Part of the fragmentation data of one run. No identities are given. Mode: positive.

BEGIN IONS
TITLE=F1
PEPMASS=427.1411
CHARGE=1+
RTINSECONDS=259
105.0703 7
133.0649 15
161.0238 5
161.0597 100
189.0545 17
193.0495 4
193.0859 9
203.0679 7
207.0295 4
207.0650 15
221.0448 5
221.0807 88
427.1398 5
END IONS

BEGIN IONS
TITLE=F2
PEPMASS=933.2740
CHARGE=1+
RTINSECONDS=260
197.0211 18
198.0286 11
199.0372 9
229.0471 100
231.0631 22
233.0419 12
263.0524 15
295.0792 14
373.0690 21
377.1013 8
405.0947 26
423.1038 13
437.1205 77
455.1310 62
501.1362 27
END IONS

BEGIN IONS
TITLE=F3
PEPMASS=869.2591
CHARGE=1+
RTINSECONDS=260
197.0210 16
198.0287 14
199.0366 8
229.0470 100
231.0627 19
373.0675 17
377.0997 9
405.0944 29
409.1251 5
423.1048 13
437.1212 80
455.1310 63
END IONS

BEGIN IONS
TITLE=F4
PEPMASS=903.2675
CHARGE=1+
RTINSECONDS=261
191.0705 8
197.0213 21
198.0283 11
199.0363 14
229.0472 100
229.0691 7
230.0518 12
231.0632 37
233.0417 8
245.0212 21
373.0670 21
377.0997 10
393.0668 6
405.0938 25
421.0663 14
437.1210 71
453.0919 31
453.1485 6
455.1319 60
457.1338 8
471.1033 32
471.1643 13
END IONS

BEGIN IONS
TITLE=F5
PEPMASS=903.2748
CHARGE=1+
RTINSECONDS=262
191.0704 7
197.0211 18
198.0292 17
199.0362 16
229.0470 100
230.0513 10
231.0632 40
245.0210 27
373.0698 18
377.0989 10
393.0644 15
405.0925 28
421.0653 18
423.1090 7
437.1203 72
453.0927 35
453.1502 8
455.1314 69
456.1354 10
457.1400 7
471.0998 29
471.1612 18
END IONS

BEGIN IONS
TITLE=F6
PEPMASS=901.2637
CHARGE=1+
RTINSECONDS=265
197.0205 21
198.0296 9
199.0365 11
229.0470 100
230.0524 7
231.0629 22
345.0726 4
373.0676 14
377.0988 8
405.0943 21
409.1252 4
419.1119 5
423.1031 5
437.1203 92
451.1363 6
455.1318 59
469.1519 29
END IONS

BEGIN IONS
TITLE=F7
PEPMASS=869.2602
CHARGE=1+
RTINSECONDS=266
197.0209 17
198.0287 11
199.0360 8
229.0470 100
231.0627 21
373.0680 18
377.0982 8
405.0943 26
423.1028 8
437.1207 73
455.1308 55
END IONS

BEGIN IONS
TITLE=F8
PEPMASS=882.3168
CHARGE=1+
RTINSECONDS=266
159.0441 8
189.0545 18
191.0703 75
207.0653 4
365.1019 23
397.1280 100
415.1385 72
END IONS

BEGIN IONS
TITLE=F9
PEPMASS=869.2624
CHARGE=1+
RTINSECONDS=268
197.0201 15
198.0293 10
199.0374 9
229.0469 84
230.0554 5
231.0259 11
231.0631 19
373.0660 14
377.0993 9
405.0948 25
409.1248 7
423.1051 12
437.1207 76
455.1312 100
485.1407 5
END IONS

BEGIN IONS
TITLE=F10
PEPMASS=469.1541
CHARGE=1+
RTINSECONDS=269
197.0207 21
198.0288 38
199.0366 44
202.0598 15
213.0523 11
229.0470 94
230.0540 15
231.0629 77
244.0709 13
245.0784 12
261.0725 15
310.1071 19
338.1020 16
373.0674 20
377.0994 26
405.0942 60
407.1101 52
409.1259 51
419.1100 31
423.1445 11
437.1213 100
451.1379 27
END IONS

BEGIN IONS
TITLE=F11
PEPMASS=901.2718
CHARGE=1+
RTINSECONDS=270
197.0213 17
198.0287 16
199.0361 18
229.0466 100
231.0268 7
231.0627 47
247.0579 9
249.0742 9
373.0673 11
377.0971 9
405.0941 28
409.1276 6
423.1039 12
437.1208 87
438.1246 9
453.1149 13
455.1310 64
457.1426 20
467.0936 11
469.1525 28
707.7529 5
710.8137 5
END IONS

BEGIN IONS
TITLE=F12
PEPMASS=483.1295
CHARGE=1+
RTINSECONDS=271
201.0524 4
202.0598 3
217.1581 3
229.0463 9
231.0266 16
231.0629 4
235.1684 3
245.0433 5
246.0499 5
260.0644 7
261.0731 7
377.1387 4
395.1454 6
407.1111 5
419.0751 5
421.1249 4
433.0905 4
439.1359 17
442.1555 3
451.0993 29
465.1183 5
483.1269 100
END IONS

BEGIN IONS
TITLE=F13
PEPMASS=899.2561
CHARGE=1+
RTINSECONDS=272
197.0212 12
198.0288 25
199.0370 10
207.0661 6
229.0470 79
231.0266 15
231.0632 18
373.0688 14
377.0997 7
391.1158 5
405.0925 18
409.1249 6
423.1047 13
435.1045 22
437.1201 59
439.1332 6
451.1373 4
453.1151 100
454.1173 12
455.1314 50
467.0830 20
469.1493 8
END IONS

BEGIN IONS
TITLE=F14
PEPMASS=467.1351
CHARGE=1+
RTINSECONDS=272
197.0209 20
198.0286 55
201.0520 5
202.0600 9
229.0470 100
230.0547 6
261.0731 37
359.0886 13
391.1158 14
403.0790 5
407.1114 11
435.1069 17
439.1386 10
END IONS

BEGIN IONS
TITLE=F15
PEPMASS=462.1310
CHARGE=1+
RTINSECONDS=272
147.0440 24
173.0596 14
175.0390 96
177.0548 15
187.0392 14
189.0545 30
191.0702 18
193.0495 49
205.0494 40
207.0652 100
219.0634 17
275.0695 17
303.0661 20
307.0958 15
321.0753 17
335.0916 27
349.0695 16
363.0863 35
377.0666 18
381.0973 17
395.1192 16
409.0914 30
END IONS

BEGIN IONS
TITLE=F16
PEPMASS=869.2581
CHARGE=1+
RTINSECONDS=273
197.0207 16
198.0288 12
199.0366 30
229.0471 100
231.0627 41
373.0677 18
377.0989 8
405.0939 29
423.1037 12
437.1202 74
455.1313 63
END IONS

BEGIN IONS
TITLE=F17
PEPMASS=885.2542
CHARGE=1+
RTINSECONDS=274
197.0209 18
198.0286 12
199.0363 9
202.0600 19
203.0659 7
215.0315 6
229.0471 100
231.0626 22
373.0681 18
377.0994 20
378.1028 5
405.0944 25
409.1257 42
410.1288 13
411.1315 10
421.0893 7
423.1036 12
437.1205 67
453.1154 73
454.1190 25
455.1292 70
END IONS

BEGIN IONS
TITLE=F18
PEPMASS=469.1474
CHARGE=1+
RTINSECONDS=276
197.0206 7
198.0287 14
199.0364 7
213.0522 15
217.0834 28
229.0471 42
231.0629 13
244.0707 6
245.0783 100
261.0731 4
373.0685 10
377.0991 7
387.0833 5
391.1158 7
395.1465 7
405.0936 14
409.1249 6
419.1102 12
423.1419 11
437.1209 30
451.1363 29
469.1473 74
END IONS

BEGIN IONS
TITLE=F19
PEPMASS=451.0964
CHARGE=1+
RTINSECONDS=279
188.0448 8
198.0286 15
202.0600 100
207.0644 8
208.0676 6
213.0155 8
214.0234 15
217.0464 7
228.0393 16
229.0470 36
244.0341 12
245.0410 49
245.0773 25
246.0498 75
319.0945 13
375.0836 12
391.1160 16
395.1465 10
407.1098 49
419.0642 18
419.1117 7
451.0964 97
END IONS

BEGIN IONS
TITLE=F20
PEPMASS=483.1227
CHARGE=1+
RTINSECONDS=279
131.0492 11
161.0599 5
163.0757 4
201.0522 4
202.0602 3
219.1738 3
229.0471 12
231.0635 4
244.0719 3
245.0424 6
260.0653 6
261.0733 3
377.1371 7
389.1001 7
395.1465 9
407.1113 8
421.1273 6
433.0886 6
439.1365 17
451.0944 23
465.1160 5
483.1266 100
END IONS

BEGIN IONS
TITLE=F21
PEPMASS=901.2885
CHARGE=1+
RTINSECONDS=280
197.0209 13
198.0284 7
199.0366 8
229.0471 100
231.0627 22
245.0798 4
247.0572 7
263.0523 7
373.0693 14
377.1012 9
391.1169 6
405.0947 24
419.1100 8
423.0961 6
437.1204 94
451.1359 18
455.1311 82
469.1470 21
END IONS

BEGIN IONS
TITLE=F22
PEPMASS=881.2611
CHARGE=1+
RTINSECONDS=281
198.0287 5
207.0650 4
217.0836 4
229.0470 100
231.0629 4
245.0783 21
391.1150 32
395.1463 5
419.1100 8
423.1408 6
435.1051 4
437.1206 16
451.1359 38
469.1480 29
END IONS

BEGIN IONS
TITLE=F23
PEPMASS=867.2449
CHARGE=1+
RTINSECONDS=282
197.0207 12
198.0286 7
199.0363 5
229.0470 100
231.0626 13
373.0681 12
377.1002 5
391.1146 7
405.0939 18
423.1046 9
437.1205 49
455.1309 42
END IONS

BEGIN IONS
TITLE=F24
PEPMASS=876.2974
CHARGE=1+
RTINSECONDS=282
147.0438 5
175.0389 16
189.0547 5
191.0703 18
193.0496 17
207.0651 100
337.1074 6
365.1019 6
397.1284 22
429.1560 5
END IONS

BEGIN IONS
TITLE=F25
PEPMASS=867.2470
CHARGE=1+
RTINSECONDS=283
197.0211 11
198.0286 7
199.0368 6
229.0470 100
231.0626 15
247.0577 4
373.0679 11
377.0990 5
391.1153 9
405.0938 17
423.1051 8
437.1202 45
455.1310 46
END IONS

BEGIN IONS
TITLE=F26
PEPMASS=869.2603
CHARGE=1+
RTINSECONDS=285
197.0207 4
199.0363 25
203.0682 8
229.0471 61
230.0504 8
231.0628 100
249.0732 61
391.1150 10
405.0955 4
437.1190 13
455.1306 12
456.1368 5
457.1469 26
467.0975 6
END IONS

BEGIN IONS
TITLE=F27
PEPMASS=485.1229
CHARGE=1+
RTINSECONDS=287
161.0191 4
231.0966 12
245.0209 100
247.0365 18
389.0421 11
393.0735 5
405.1501 8
421.0683 47
435.0844 4
439.1729 5
453.0941 47
467.1102 7
END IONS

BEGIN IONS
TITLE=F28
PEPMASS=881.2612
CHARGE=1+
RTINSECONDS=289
197.0207 13
198.0282 7
199.0362 7
229.0470 100
231.0627 14
373.0675 11
391.1149 11
405.0942 19
437.1205 53
451.1362 19
469.1473 42
END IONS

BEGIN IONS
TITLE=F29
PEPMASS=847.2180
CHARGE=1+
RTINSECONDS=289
229.0471 100
247.0579 5
391.1155 52
435.1040 12
END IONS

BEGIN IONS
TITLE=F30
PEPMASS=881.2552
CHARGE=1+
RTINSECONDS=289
197.0209 14
198.0290 9
199.0364 7
229.0471 100
231.0623 14
373.0674 11
377.0979 5
391.1143 13
405.0945 19
437.1204 54
451.1364 18
469.1492 37
END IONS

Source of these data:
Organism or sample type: Stachytarpheta cayennensis
Acquired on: Q Exactive
This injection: extract: methanol-water (4:1); method: C18 reverse phase, positive mode, Q Exactive; latitude and longitude as deposited: 21.63 N, 158.05 W; material: plant
Study: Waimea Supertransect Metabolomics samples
